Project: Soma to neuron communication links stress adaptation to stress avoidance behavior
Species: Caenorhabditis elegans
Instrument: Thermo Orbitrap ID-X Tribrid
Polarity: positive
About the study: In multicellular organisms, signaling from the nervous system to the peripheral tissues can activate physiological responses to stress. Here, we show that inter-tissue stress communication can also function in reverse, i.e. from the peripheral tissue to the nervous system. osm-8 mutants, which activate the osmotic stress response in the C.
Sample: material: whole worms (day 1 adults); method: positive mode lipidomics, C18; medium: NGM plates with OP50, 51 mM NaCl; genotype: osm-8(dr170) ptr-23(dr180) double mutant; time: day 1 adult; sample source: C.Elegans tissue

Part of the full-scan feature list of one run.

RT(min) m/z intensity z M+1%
12.97 774.6816 2.6e5 1 51
12.97 432.2954 2.4e5 - -
12.97 462.3060 2.3e5 1 23
12.97 386.2538 1.8e5 - -
12.97 506.3323 1.5e5 - -
12.99 761.6161 1.6e6 1 49
13.02 734.5692 1.8e6 1 45
13.02 311.1854 1.5e5 - -
13.04 798.5508 2.7e5 1 50
13.04 798.6491 2.7e5 - -
13.04 726.5048 2.3e5 1 61
13.07 818.6377 1.0e6 1 43
13.07 1464.0998 4.7e5 1 83
13.07 1408.0361 2.2e5 1 87
13.09 782.5666 1.2e6 1 39
13.09 682.5404 5.0e5 1 45
13.09 1434.0528 3.5e5 1 104
13.09 761.6303 2.0e5 - -
13.09 803.5919 1.7e5 2 72
13.12 1490.1156 1.2e6 1 86
13.14 822.6007 1.3e6 1 56
13.14 786.5522 5.4e5 - -
13.14 786.6382 4.9e5 - -
13.14 1460.0678 4.5e5 1 96
13.14 760.5480 1.9e5 - -
13.14 887.7194 1.6e5 1 54
13.14 786.5244 1.5e5 - -
13.17 873.7057 3.2e5 - -
13.17 1190.8884 2.1e5 - -
13.19 794.5898 1.8e6 1 45
13.19 605.5499 2.6e5 1 60
13.19 824.5586 1.9e5 1 57
13.22 797.5907 3.3e5 2 101
13.22 786.6610 3.1e5 1 34
13.22 787.5558 3.0e5 - -
13.22 787.6418 2.9e5 - -
13.22 777.5645 2.4e5 1 58
13.22 903.7145 2.1e5 1 58
13.24 874.7078 1.9e5 1 39
13.35 1472.0686 2.0e5 1 95
13.35 764.5207 1.7e5 - -
13.37 692.5224 9.9e5 1 38
13.37 726.5432 6.6e5 1 52
13.40 793.6426 1.1e6 1 46
13.42 413.2661 4.6e5 1 25
13.42 320.2068 2.7e5 - -
13.42 374.2537 2.3e5 - -
13.42 418.2799 1.9e5 - -
13.42 318.2275 1.5e5 - -
13.45 764.5588 7.8e5 1 51
13.45 406.2435 5.1e5 - -
13.45 364.2330 4.7e5 1 15
13.45 376.2329 4.1e5 1 20
13.45 348.2381 2.4e5 - -
13.45 402.2485 2.2e5 - -
13.45 422.2748 1.9e5 - -
13.45 406.2799 1.9e5 - -
13.45 460.2904 1.8e5 - -
13.45 450.3061 1.7e5 - -
13.45 688.5261 1.5e5 - -
13.47 836.6160 1.3e6 1 53
13.47 346.2224 4.7e5 - -
13.47 390.2486 4.1e5 - -
13.47 350.2173 3.6e5 1 16
13.47 352.2330 2.6e5 - -
13.47 388.2694 2.5e5 1 26
13.47 802.5352 2.0e5 1 61
13.47 374.2173 2.0e5 - -
13.47 788.5806 1.9e5 1 49
13.47 787.6303 1.8e5 1 44
13.47 816.5878 1.7e5 1 54
13.47 386.2538 1.5e5 - -
13.50 362.2173 7.5e5 1 20
13.50 404.2642 4.1e5 1 21
13.50 408.2592 3.8e5 1 19
13.50 448.2905 3.6e5 1 22
13.50 392.2643 3.0e5 - -
13.50 306.1911 2.8e5 - -
13.50 464.2853 2.7e5 1 26
13.50 432.2955 2.4e5 1 24
13.50 478.3010 2.0e5 - -
13.50 1034.7980 1.9e5 1 65
13.50 290.1962 1.8e5 - -
13.50 430.2799 1.6e5 - -
13.52 436.3421 9.0e5 1 29
13.52 784.5854 7.7e5 1 50
13.52 420.2592 4.2e5 1 19
13.52 832.5826 3.8e5 1 46
13.52 334.2224 3.3e5 1 18
13.52 332.2068 2.9e5 - -
13.52 700.5277 2.7e5 1 40
13.52 446.2747 2.0e5 - -
13.52 478.3891 2.0e5 - -
13.52 462.3061 2.0e5 - -
13.52 462.2697 2.0e5 - -
13.52 446.3111 1.9e5 - -
13.52 300.1805 1.9e5 - -
13.52 632.5250 1.8e5 1 45
13.52 868.6535 1.7e5 1 67
13.52 330.2275 1.7e5 - -
13.52 378.2486 1.7e5 - -
13.52 506.3323 1.6e5 - -
13.52 358.2224 1.5e5 - -
13.55 738.5434 4.3e5 1 42
13.55 360.2381 2.6e5 - -
13.55 434.2748 2.4e5 - -
13.55 432.2591 1.8e5 - -
13.55 676.5276 1.6e5 - -
13.57 778.5356 2.3e5 1 42
13.57 658.5198 2.2e5 1 41
13.60 746.5696 5.5e5 1 49
13.62 794.5684 4.0e5 1 46
13.62 830.6378 2.9e5 1 38
13.62 818.6381 2.8e5 1 45
13.62 790.5355 2.6e5 1 56
13.62 783.5701 2.2e5 - -
13.65 834.5979 7.7e5 1 53
13.65 778.5956 5.5e5 1 48
13.65 870.6690 4.7e5 1 57
13.65 658.5403 3.8e5 1 48
13.65 821.6026 2.2e5 - -
13.68 808.6189 2.6e5 1 55
13.70 644.5248 1.5e6 1 49
13.70 550.6284 9.8e5 1 36
13.70 764.5587 3.6e5 1 51
13.70 672.5563 2.7e5 1 50
13.70 649.4803 2.4e5 1 40
13.73 776.5581 2.6e5 1 54
13.75 728.5587 8.1e5 1 46
13.78 772.5250 6.1e5 1 59
13.78 824.6672 2.3e5 - -
13.80 692.5223 6.6e5 1 38
13.80 770.6053 3.2e5 1 38
13.83 1468.0735 5.2e5 1 98
13.83 941.6801 2.8e5 1 49
13.85 1494.0887 3.2e5 1 79
13.85 664.5277 2.0e5 1 39
13.85 1474.0835 1.6e5 1 103
13.88 780.5534 1.7e6 1 50
13.88 740.5200 3.3e5 1 53
13.90 1436.0686 4.7e5 1 81
13.90 806.6376 3.7e5 1 43
13.90 770.5672 2.2e5 - -
13.93 1462.0844 1.5e6 1 85
13.93 1488.0998 1.3e6 1 86
13.95 832.6534 1.8e6 1 53
13.95 1492.1313 8.2e5 1 85
13.95 766.5354 5.4e5 1 46
13.95 774.6467 1.7e5 - -
13.95 763.5953 1.6e5 1 57
13.95 744.5092 1.5e5 - -
13.98 745.6215 1.5e6 1 47
13.98 796.5822 1.1e6 1 52
13.98 794.6054 4.4e5 1 51
14.00 729.4247 5.9e5 1 59
14.00 702.5433 3.9e5 1 38
14.06 483.4770 3.8e5 1 38
14.08 786.6478 5.2e5 1 45
14.08 786.5628 4.9e5 1 46
14.08 786.5519 4.3e5 - -
14.08 873.7053 2.4e5 1 59
14.08 824.5568 1.5e5 1 56
14.11 798.0930 3.0e5 - -
14.11 1190.8891 1.6e5 - -
14.16 1437.0450 5.3e5 - -
14.16 1471.0291 2.8e5 - -
14.16 771.6086 2.8e5 - -
14.18 740.5596 9.4e5 - -
14.18 1386.9667 6.5e5 - -
14.18 758.6050 4.9e5 - -
14.18 608.3910 4.8e5 - -
14.18 1406.9983 4.4e5 1 52
14.18 706.5360 4.2e5 - -
14.18 786.5351 3.4e5 - -
14.18 694.4948 3.4e5 - -
14.18 701.4088 3.3e5 - -
14.18 758.5666 2.7e5 - -
14.21 1347.8812 1.6e6 1 94
14.21 778.5901 5.0e5 - -
14.21 608.5250 3.4e5 - -
14.21 1475.0601 3.3e5 1 122
14.21 722.4892 2.8e5 - -
14.21 730.5387 2.6e5 - -
14.21 790.5345 2.0e5 - -
14.23 663.4165 1.8e6 1 42
14.23 1463.0613 1.7e6 1 80
14.23 720.5110 1.6e6 - -
14.23 794.5856 1.5e6 1 61
14.23 680.4490 1.2e6 1 51
14.23 722.5270 1.1e6 1 64
14.23 681.4445 9.4e5 - -
14.23 663.5013 7.5e5 - -
14.23 607.3914 7.2e5 - -
14.23 793.5639 5.3e5 1 57
14.23 808.6208 3.5e5 - -
14.23 551.3168 3.3e5 - -
14.26 1439.0831 1.1e6 1 55
14.26 684.5562 5.1e5 - -
14.26 1380.9821 5.0e5 1 94
14.26 685.5593 4.9e5 - -
14.26 862.6310 3.0e5 - -
14.26 774.5404 2.6e5 - -
14.28 748.5846 1.4e6 1 53
14.28 759.6129 3.3e5 - -
14.28 656.5823 2.7e5 - -
14.31 770.5694 1.6e6 1 54
14.31 797.6139 5.8e5 1 42
14.31 497.5290 4.7e5 - -
14.31 770.6048 2.6e5 - -
14.31 644.6188 2.5e5 - -
14.33 1321.0442 8.9e5 1 93
14.33 1304.0174 5.8e5 1 69
14.33 1325.9993 5.5e5 1 86
14.33 1349.0757 5.1e5 1 92
14.33 461.5080 2.5e5 - -
14.33 740.5201 2.3e5 - -
14.36 1299.1622 1.5e6 1 86
14.36 684.6134 1.3e6 1 46
14.36 1415.1647 5.6e5 1 84
14.36 1441.1808 4.7e5 1 91
14.36 796.5833 4.4e5 1 61
14.36 1282.1358 4.3e5 - -
14.36 760.5847 3.7e5 1 53
14.36 1437.1443 2.1e5 1 81
14.39 469.4978 1.3e6 1 35
14.39 632.5248 8.2e5 1 37
14.39 433.4767 7.6e5 1 34
14.39 742.6919 6.4e5 1 49
14.39 1304.1176 6.0e5 1 93
14.39 700.6452 4.3e5 1 42
14.39 714.6605 3.8e5 1 54
14.39 1327.1938 3.3e5 - -
14.39 679.5271 2.0e5 - -
14.39 776.5811 1.6e5 - -
14.41 620.5246 3.1e5 1 38
14.41 288.1805 2.0e5 - -
14.41 318.2275 1.5e5 - -
14.44 686.5720 1.1e6 1 47
14.44 663.4957 9.0e5 1 49
14.44 796.6207 5.6e5 1 49
14.44 404.2642 3.6e5 - -
14.44 448.2904 3.2e5 1 25
14.44 388.2693 2.5e5 - -
14.44 804.5511 2.2e5 - -
14.44 490.3375 1.7e5 - -
14.44 330.1911 1.6e5 - -
14.44 466.3010 1.5e5 - -
14.46 772.5853 7.1e5 1 50
14.46 834.5979 4.2e5 1 54
14.46 376.2329 3.9e5 1 23
14.46 408.2591 3.9e5 1 16
14.46 334.2224 3.0e5 - -
14.46 688.5274 2.9e5 1 41
14.46 478.3890 2.8e5 - -
14.46 392.2643 2.6e5 - -
14.46 352.2329 2.3e5 - -
14.46 748.5246 2.2e5 - -
14.46 432.2955 2.2e5 - -
14.46 320.2067 2.2e5 - -
14.46 434.2384 1.7e5 - -
14.46 506.3323 1.6e5 - -
14.46 406.2798 1.6e5 - -
14.46 462.2696 1.6e5 - -
14.49 346.2224 4.1e5 1 21
14.49 870.6691 2.8e5 1 55
14.49 446.2747 2.0e5 - -
14.49 434.2747 2.0e5 - -
14.49 374.2173 1.9e5 - -
14.51 850.6314 6.1e5 1 52
14.51 318.1911 5.6e5 - -
14.51 756.5539 3.5e5 1 55
14.51 350.2173 3.4e5 - -
14.51 740.5585 2.8e5 1 62
14.51 464.2853 2.4e5 - -
14.51 478.3009 1.9e5 - -
14.51 438.2696 1.7e5 - -
14.51 300.1805 1.7e5 - -
14.51 1458.0900 1.6e5 1 84
14.54 436.3420 1.1e6 1 29
14.54 728.5592 7.4e5 1 48
14.54 1488.0992 6.6e5 1 93
14.54 766.5356 5.7e5 1 49
14.54 794.6053 5.3e5 1 50
14.54 1451.0881 2.5e5 1 55
14.54 462.3061 2.3e5 - -
14.54 849.6017 2.0e5 - -
14.54 360.2017 1.7e5 - -
14.54 378.2485 1.5e5 - -
14.56 764.5567 2.5e5 - -
14.56 322.1860 1.6e5 - -
14.56 283.1541 1.5e5 - -
14.59 784.6210 9.8e5 1 49
14.59 1476.1006 7.0e5 1 80
14.59 413.2661 4.7e5 1 28
14.59 392.2279 3.3e5 - -
14.59 290.1598 3.0e5 - -
14.59 790.6398 2.7e5 1 47
14.59 1438.0856 2.5e5 1 91
14.59 676.5277 2.0e5 - -
14.59 274.1648 1.9e5 - -
14.59 448.2540 1.8e5 - -
14.59 422.2747 1.7e5 - -
14.59 408.2227 1.6e5 - -
14.59 452.2490 1.5e5 - -
14.61 826.6318 1.2e6 1 50
14.61 1464.1006 1.0e6 1 93
14.61 378.2121 7.4e5 - -
14.61 754.5353 6.9e5 1 47
14.61 788.5799 6.7e5 1 46
14.61 805.6063 6.6e5 1 47
14.61 833.6369 3.8e5 1 46
14.61 420.2591 3.5e5 - -
14.61 829.6393 2.4e5 1 41
14.61 810.5617 2.1e5 1 49
14.64 339.2893 3.4e5 1 25
14.64 538.3130 2.2e5 - -
14.64 784.5844 2.1e5 1 43
14.64 923.6692 1.7e5 1 51
14.64 808.6210 1.6e5 - -
14.64 820.6548 1.6e5 1 60
14.64 520.3014 1.5e5 - -
14.66 772.6212 1.3e6 1 49
14.66 824.6159 5.2e5 1 66
14.66 646.5402 4.4e5 1 57
14.66 746.6054 2.4e5 - -
14.66 1485.1078 2.0e5 - -
14.69 833.6554 2.4e5 1 29
14.69 774.5404 1.9e5 - -
14.72 800.6547 6.3e5 - -
14.72 860.6748 5.9e5 - -
14.72 887.7211 4.3e5 1 67
14.72 530.4778 2.8e5 - -
14.72 917.7309 2.7e5 - -
14.72 1496.1044 1.9e5 1 97
14.74 733.5846 2.4e5 1 40
14.74 901.7349 2.1e5 1 77
14.77 800.5773 9.2e5 - -
14.77 811.6060 5.8e5 2 79
14.77 782.5693 4.5e5 1 53
14.77 1211.4099 2.4e5 2 129
14.77 838.5715 2.2e5 1 58
14.77 800.5384 2.1e5 - -
14.77 596.5246 1.8e5 - -
14.79 796.5820 5.9e5 1 42
14.79 832.6536 3.9e5 - -
14.79 798.5999 1.8e5 2 49
14.79 904.5999 1.6e5 1 36
14.82 684.5558 2.1e5 - -
14.84 497.4563 1.2e6 1 31
14.84 690.5428 7.6e5 1 48
14.84 542.5142 6.6e5 1 36
14.84 514.4828 4.9e5 1 38
14.84 742.5741 3.7e5 1 54
14.84 838.6308 3.2e5 1 56
14.84 584.5611 1.8e5 - -
14.87 686.6291 1.0e6 1 47
14.87 511.5084 8.3e5 1 29
14.87 663.5533 6.2e5 - -
14.87 770.6051 6.0e5 1 50
14.87 512.5025 2.2e5 - -
14.89 764.5573 1.8e6 1 55
14.89 762.5664 1.2e6 1 50
14.89 706.5381 5.8e5 1 41
14.89 955.6951 1.7e5 1 56
14.89 738.5405 1.7e5 - -
14.92 698.5928 9.1e5 1 39
14.92 676.5273 3.9e5 - -
14.92 1455.1599 3.8e5 1 95
14.92 728.6396 3.6e5 1 47
14.92 1333.0799 3.5e5 - -
14.92 693.5066 2.4e5 - -
14.92 294.1911 1.6e5 - -
14.94 655.5507 1.2e6 1 44
14.94 483.4771 1.1e6 1 35
14.94 790.5958 9.2e5 1 57
14.94 756.6709 8.1e5 1 50
14.94 796.6208 5.4e5 1 46
14.94 754.5356 4.6e5 1 40
14.94 714.6243 3.0e5 1 49
14.94 478.3009 2.2e5 - -
14.94 1449.1099 1.8e5 - -
14.97 789.6474 1.1e6 1 47
14.97 778.5952 7.8e5 1 49
14.97 787.6654 6.5e5 1 46
14.97 422.3992 5.4e5 1 29
14.97 537.5352 5.4e5 1 36
14.97 807.6221 4.5e5 1 50
14.97 364.2329 4.3e5 - -
14.97 525.5604 3.5e5 - -
14.97 1464.1008 3.3e5 1 130
14.97 835.6534 3.1e5 1 56
14.97 809.6473 2.7e5 - -
14.97 804.6918 2.3e5 - -
14.97 489.5392 2.1e5 - -
14.97 832.7236 2.0e5 - -
14.99 408.2591 3.7e5 - -
14.99 350.2173 3.4e5 - -
14.99 582.5933 3.1e5 - -
14.99 1460.1049 2.6e5 1 88
14.99 434.2747 2.0e5 - -
